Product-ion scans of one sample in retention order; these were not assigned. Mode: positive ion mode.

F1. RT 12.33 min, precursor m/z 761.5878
mz,intensity
150.095,3
184.074,6
244.129,5
265.139,3
277.187,3
353.163,5
516.380,5
595.406,3
608.581,3
645.443,3
646.447,3
757.492,3
757.565,12
758.571,16
758.654,3
759.575,46
760.076,5
761.593,100

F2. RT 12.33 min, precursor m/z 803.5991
mz,intensity
125.005,4
184.072,6
309.274,4
613.487,5
787.583,3
791.813,3
800.656,5
801.467,5
801.576,6
803.599,100

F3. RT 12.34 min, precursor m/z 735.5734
mz,intensity
152.062,3
184.074,3
279.134,5
350.210,4
381.276,3
391.259,5
392.261,7
409.264,5
521.395,5
522.414,6
539.419,3
605.436,6
606.451,3
651.545,8
723.161,4
732.552,4
733.558,60
735.575,100

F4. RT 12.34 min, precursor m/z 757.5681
mz,intensity
152.063,5
184.077,6
229.022,6
316.116,5
403.265,8
431.245,9
433.248,7
465.260,6
515.384,18
543.370,5
544.367,6
585.440,7
645.452,9
646.452,6
648.588,6
754.561,5
755.474,7
757.568,100

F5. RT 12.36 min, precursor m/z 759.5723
mz,intensity
150.095,2
184.074,2
309.278,3
403.180,2
403.247,2
431.243,2
433.262,2
515.376,5
516.382,2
521.410,2
543.369,2
587.467,2
645.439,6
646.445,3
649.503,2
756.598,2
757.565,33
759.571,100

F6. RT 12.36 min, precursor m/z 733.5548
mz,intensity
177.161,4
184.071,4
255.102,5
301.218,6
319.220,4
329.246,4
391.258,6
392.263,7
497.266,4
521.393,6
650.546,4
651.536,7
729.566,5
730.387,5
730.564,5
730.629,5
731.533,9
733.554,100

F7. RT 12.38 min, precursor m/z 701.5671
mz,intensity
554.535,4
634.516,6
698.573,7
699.576,10
701.570,100

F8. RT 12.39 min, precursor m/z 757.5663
mz,intensity
147.094,37
273.155,32
309.294,52
460.300,33
697.959,33
715.450,24
753.575,23
754.582,34
754.999,39
755.563,40
755.622,22
757.558,100

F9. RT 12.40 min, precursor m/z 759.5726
mz,intensity
155.092,5
184.075,5
309.273,5
463.362,6
506.380,5
627.507,5
691.525,4
712.148,5
757.561,19
759.573,100

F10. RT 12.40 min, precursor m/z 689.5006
mz,intensity
349.212,34
353.118,27
459.322,23
465.246,86
466.256,76
577.368,100
578.380,33
579.392,73
581.402,24
685.534,20
686.439,65
687.487,25
687.634,32

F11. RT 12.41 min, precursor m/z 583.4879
mz,intensity
357.318,5
569.572,8
580.562,14
581.484,5
583.488,100

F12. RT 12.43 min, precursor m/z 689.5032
mz,intensity
138.096,17
184.082,11
289.218,17
425.285,16
447.230,23
448.231,14
465.249,30
466.251,17
521.306,29
545.459,13
577.373,100
578.368,39
579.392,43
643.539,18
685.480,17
685.543,19
686.441,11
686.609,13

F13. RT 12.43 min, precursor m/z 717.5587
mz,intensity
593.412,8
648.603,9
649.593,6
714.501,6
714.578,6
715.551,90
715.657,8
717.563,100

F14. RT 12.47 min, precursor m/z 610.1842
mz,intensity
149.044,26
221.084,33
222.085,13
239.094,28
267.001,31
281.050,28
285.011,76
286.012,19
287.010,14
299.062,49
300.064,18
344.973,18
355.070,100
356.071,32
371.095,12
400.981,28
418.992,17
610.182,86

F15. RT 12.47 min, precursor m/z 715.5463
mz,intensity
437.967,7
492.270,5
671.432,6
701.784,6
711.579,5
713.443,5
713.519,4
713.571,5
715.543,100

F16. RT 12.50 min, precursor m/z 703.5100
mz,intensity
95.088,2
173.094,2
227.203,3
349.125,2
367.134,3
434.362,2
461.251,2
479.260,9
480.260,7
591.386,18
592.391,11
593.395,5
699.547,3
700.570,3
701.466,2
701.480,3
701.562,13
703.511,100

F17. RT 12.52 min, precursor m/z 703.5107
mz,intensity
181.092,1
336.219,1
367.137,2
461.252,3
479.263,10
480.265,4
481.258,1
517.312,2
535.330,3
591.389,25
592.389,12
593.395,3
647.453,2
699.572,1
700.658,1
701.568,4
701.834,1
703.513,100

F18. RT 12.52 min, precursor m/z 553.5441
mz,intensity
236.202,7
236.242,7
262.253,7
316.293,5
331.313,6
497.477,5
550.633,24
551.305,6
551.525,6
551.634,24
553.547,100

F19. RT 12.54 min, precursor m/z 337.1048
mz,intensity
256.261,6
335.299,5
337.105,100

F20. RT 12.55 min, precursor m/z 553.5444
mz,intensity
177.163,5
269.259,7
298.347,5
316.290,7
331.307,5
344.313,5
358.325,9
359.343,7
550.628,15
551.364,11
551.410,8
551.631,13
553.546,100

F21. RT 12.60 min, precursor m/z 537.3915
mz,intensity
123.071,4
318.290,3
521.498,5
534.523,3
537.395,100

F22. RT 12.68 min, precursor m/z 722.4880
mz,intensity
439.210,18
440.207,7
495.267,68
496.269,18
496.348,8
497.269,11
551.333,30
552.333,8
552.401,4
607.390,19
608.405,8
663.453,100
664.454,60
665.458,6
666.466,9
685.435,19
686.432,14

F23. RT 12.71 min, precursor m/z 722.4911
mz,intensity
383.142,4
439.204,22
440.207,7
495.265,78
496.270,32
497.279,4
551.327,33
552.331,19
553.331,5
607.387,11
608.394,6
663.454,83
664.457,38
665.460,11
685.435,100
686.439,29

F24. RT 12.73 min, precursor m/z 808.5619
mz,intensity
129.090,7
142.125,9
146.116,100
146.158,13
147.092,44
147.120,19
148.110,13
149.106,6
150.127,34
151.127,6
184.074,6
663.445,11
664.455,5
723.945,9
765.390,9
804.604,5
805.601,8
808.557,19

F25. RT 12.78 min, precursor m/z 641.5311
mz,intensity
537.400,10
538.401,7
621.600,7
634.475,8
639.400,8
639.626,6
641.533,100

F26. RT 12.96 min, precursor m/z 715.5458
mz,intensity
431.280,9
713.584,19
715.547,100

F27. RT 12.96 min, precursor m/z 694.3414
mz,intensity
162.129,5
597.257,4
637.285,8
638.279,4
639.290,7
640.293,8
653.074,4
653.316,100
654.317,49
655.316,58
656.314,20
657.305,3
691.466,3
691.520,9
692.460,5

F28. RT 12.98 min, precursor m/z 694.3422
mz,intensity
281.866,4
431.133,5
466.171,4
530.873,4
597.260,5
637.288,9
638.288,5
639.276,6
652.253,4
653.319,100
654.323,43
654.393,5
655.318,67
655.423,3
656.321,16
657.336,6
691.595,3
692.454,4

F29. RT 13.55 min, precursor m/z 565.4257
mz,intensity
331.336,7
562.410,8
563.315,4
563.410,9
563.530,4
565.427,100

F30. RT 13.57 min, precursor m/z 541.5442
mz,intensity
135.090,5
143.013,5
276.121,5
288.264,5
304.285,5
316.284,7
331.305,6
427.316,4
539.526,5
539.834,5
541.545,100

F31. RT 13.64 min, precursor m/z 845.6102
mz,intensity
59.065,6
207.102,8
233.076,9
279.087,24
297.097,13
298.101,4
561.341,5
673.456,7
731.521,4
731.600,4
733.480,7
734.488,4
785.587,11
786.598,7
842.642,8
843.534,4
843.643,11
845.612,100

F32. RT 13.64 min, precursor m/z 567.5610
mz,intensity
128.110,7
316.286,7
331.316,9
345.373,7
565.450,7
565.559,9
567.561,100

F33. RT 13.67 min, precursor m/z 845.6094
mz,intensity
207.101,14
217.085,6
233.083,6
236.093,5
261.079,9
279.086,19
297.102,9
621.365,6
673.464,17
674.474,14
733.488,13
785.596,19
786.596,10
787.591,6
842.656,13
842.899,6
843.652,11
845.613,100

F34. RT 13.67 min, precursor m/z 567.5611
mz,intensity
205.182,9
289.259,8
299.327,8
310.317,6
318.300,5
330.301,5
345.333,5
567.565,100

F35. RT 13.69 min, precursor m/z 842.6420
mz,intensity
207.107,20
233.078,21
251.095,38
269.099,33
279.089,100
279.121,28
280.090,19
297.097,45
369.254,27
561.349,21
673.465,22
729.520,32
733.488,23
785.598,48
786.582,34
839.621,26
840.629,28
842.649,86

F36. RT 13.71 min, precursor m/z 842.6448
mz,intensity
176.142,32
235.100,24
251.091,28
279.088,100
280.084,30
280.114,35
297.095,50
449.218,25
651.489,46
673.466,39
675.458,24
733.481,35
785.587,27
786.595,31
839.685,35
840.620,41
841.135,41
842.650,70

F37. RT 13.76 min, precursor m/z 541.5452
mz,intensity
135.092,4
149.106,2
290.293,2
304.290,2
316.290,3
318.306,2
319.313,8
331.315,7
332.321,3
344.320,2
345.348,2
346.340,2
443.445,4
485.484,2
495.102,2
513.150,2
524.507,2
541.549,100

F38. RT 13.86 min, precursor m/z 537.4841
mz,intensity
316.295,44
318.299,17
319.315,100
331.311,34
524.541,15
534.499,30
537.481,75

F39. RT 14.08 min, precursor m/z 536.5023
mz,intensity
282.283,20
304.280,25
317.299,15
331.316,18
356.163,21
376.395,20
536.499,100

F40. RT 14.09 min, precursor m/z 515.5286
mz,intensity
267.285,3
276.265,4
290.271,7
291.275,6
304.290,10
305.295,8
319.308,7
320.311,10
332.316,2
487.508,2
499.498,2
512.493,2
513.363,5
513.411,3
515.530,100

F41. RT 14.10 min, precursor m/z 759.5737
mz,intensity
108.079,6
184.074,7
184.104,9
535.328,10
647.448,25
648.445,14
649.467,9
757.081,10
757.543,10
759.574,100

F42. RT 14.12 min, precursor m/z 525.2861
mz,intensity
300.291,5
329.251,9
366.349,10
497.344,8
509.250,11
522.482,11
522.984,6
523.169,9
523.229,7
523.272,24
525.287,100

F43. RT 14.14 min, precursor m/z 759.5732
mz,intensity
184.073,1
339.287,2
405.186,4
423.196,3
517.312,2
518.316,2
535.325,7
536.329,4
537.326,1
619.415,2
647.453,16
648.451,17
649.451,3
670.480,1
743.730,2
755.485,1
757.553,2
759.574,100

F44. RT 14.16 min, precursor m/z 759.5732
mz,intensity
184.075,5
218.921,2
219.949,2
226.949,3
423.202,3
496.384,2
517.309,3
535.330,8
536.323,7
623.507,3
647.449,33
648.454,8
649.459,5
744.751,2
755.602,3
756.545,2
757.577,2
759.576,100

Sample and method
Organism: Tunicata
Acquired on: Bruker Maxis qTOF
Preparation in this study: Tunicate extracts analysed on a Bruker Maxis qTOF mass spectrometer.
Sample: material: tunicate extract; setting: South Africa marine collection; method: Bruker Maxis qTOF
Dataset: South African Tunicate Collection
